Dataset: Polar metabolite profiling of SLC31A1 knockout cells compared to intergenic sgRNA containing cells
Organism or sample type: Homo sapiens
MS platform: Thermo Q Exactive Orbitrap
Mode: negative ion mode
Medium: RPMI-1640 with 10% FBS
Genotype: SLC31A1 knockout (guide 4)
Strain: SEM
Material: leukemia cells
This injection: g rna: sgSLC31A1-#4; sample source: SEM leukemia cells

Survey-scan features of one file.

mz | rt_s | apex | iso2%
406.067 | 478 | 2.9e5 | -
375.074 | 478 | 2.8e5 | -
200.104 | 478 | 2.8e5 | -
439.032 | 478 | 2.7e5 | -
313.057 | 478 | 2.4e5 | -
432.059 | 478 | 2.4e5 | -
256.046 | 478 | 2.3e5 | -
108.004 | 478 | 2.3e5 | -
136.994 | 478 | 2.2e5 | -
158.046 | 478 | 2.2e5 | -
261.025 | 478 | 2.2e5 | -
146.046 | 478 | 2.0e5 | -
430.045 | 478 | 1.9e5 | -
359.062 | 479 | 1.5e6 | -
197.009 | 479 | 8.1e5 | -
175.025 | 479 | 6.2e5 | -
375.057 | 479 | 5.8e5 | -
216.051 | 479 | 4.3e5 | -
492.080 | 479 | 4.1e5 | -
394.992 | 479 | 4.0e5 | -
245.971 | 479 | 3.9e5 | -
419.083 | 479 | 3.2e5 | -
394.938 | 479 | 3.2e5 | -
199.073 | 479 | 3.2e5 | -
277.943 | 479 | 2.7e5 | -
283.046 | 479 | 2.4e5 | -
462.069 | 479 | 2.4e5 | -
230.039 | 479 | 2.3e5 | -
347.079 | 479 | 2.0e5 | -
200.056 | 479 | 1.9e5 | -
188.057 | 479 | 1.7e5 | -
170.010 | 480 | 1.4e6 | -
262.057 | 480 | 9.2e5 | -
245.030 | 480 | 8.9e5 | -
423.095 | 480 | 4.9e5 | -
392.101 | 480 | 4.8e5 | -
291.036 | 480 | 4.4e5 | -
294.083 | 480 | 4.0e5 | -
174.041 | 480 | 3.6e5 | -
274.057 | 480 | 3.2e5 | -
198.022 | 480 | 3.1e5 | -
151.997 | 480 | 3.0e5 | -
137.024 | 480 | 2.9e5 | -
433.079 | 480 | 2.7e5 | -
389.063 | 480 | 2.6e5 | -
431.064 | 480 | 2.5e5 | -
135.971 | 480 | 2.2e5 | -
330.083 | 480 | 2.2e5 | -
227.067 | 480 | 2.2e5 | -
200.986 | 480 | 2.1e5 | -
311.041 | 480 | 2.1e5 | -
790.942 | 482 | 1.1e6 | -
173.046 | 482 | 8.7e5 | -
393.068 | 482 | 6.3e5 | -
167.994 | 482 | 6.0e5 | -
348.074 | 482 | 5.9e5 | -
406.080 | 482 | 5.3e5 | -
143.035 | 482 | 5.2e5 | -
306.082 | 482 | 4.7e5 | -
404.064 | 482 | 4.3e5 | -
198.986 | 482 | 3.4e5 | -
218.067 | 482 | 3.2e5 | -
197.977 | 482 | 3.1e5 | -
272.041 | 482 | 3.0e5 | -
181.014 | 482 | 2.6e5 | -
798.968 | 482 | 2.5e5 | -
435.078 | 482 | 2.2e5 | -
397.099 | 482 | 2.1e5 | -
379.978 | 482 | 2.1e5 | -
331.059 | 482 | 2.0e5 | -
183.013 | 482 | 1.9e5 | -
421.019 | 482 | 1.9e5 | -
161.046 | 482 | 1.9e5 | -
229.976 | 483 | 1.5e6 | -
304.073 | 483 | 9.7e5 | -
86.025 | 483 | 8.7e5 | -
138.968 | 483 | 7.0e5 | -
625.951 | 483 | 6.3e5 | -
160.025 | 483 | 5.5e5 | -
155.035 | 483 | 5.4e5 | -
399.090 | 483 | 5.2e5 | -
390.104 | 483 | 5.0e5 | -
390.086 | 483 | 4.8e5 | -
80.965 | 483 | 4.1e5 | -
378.085 | 483 | 3.9e5 | -
250.002 | 483 | 3.6e5 | -
438.106 | 483 | 3.3e5 | -
258.062 | 483 | 2.6e5 | -
341.052 | 483 | 2.3e5 | -
132.030 | 483 | 2.2e5 | -
228.051 | 483 | 2.2e5 | -
211.025 | 483 | 2.2e5 | -
169.014 | 483 | 2.0e5 | -
300.073 | 483 | 1.9e5 | -
309.083 | 484 | 2.0e6 | -
389.074 | 484 | 1.3e6 | -
359.043 | 484 | 1.1e6 | -
290.069 | 484 | 1.1e6 | -
437.074 | 484 | 1.0e6 | -
361.058 | 484 | 9.6e5 | -
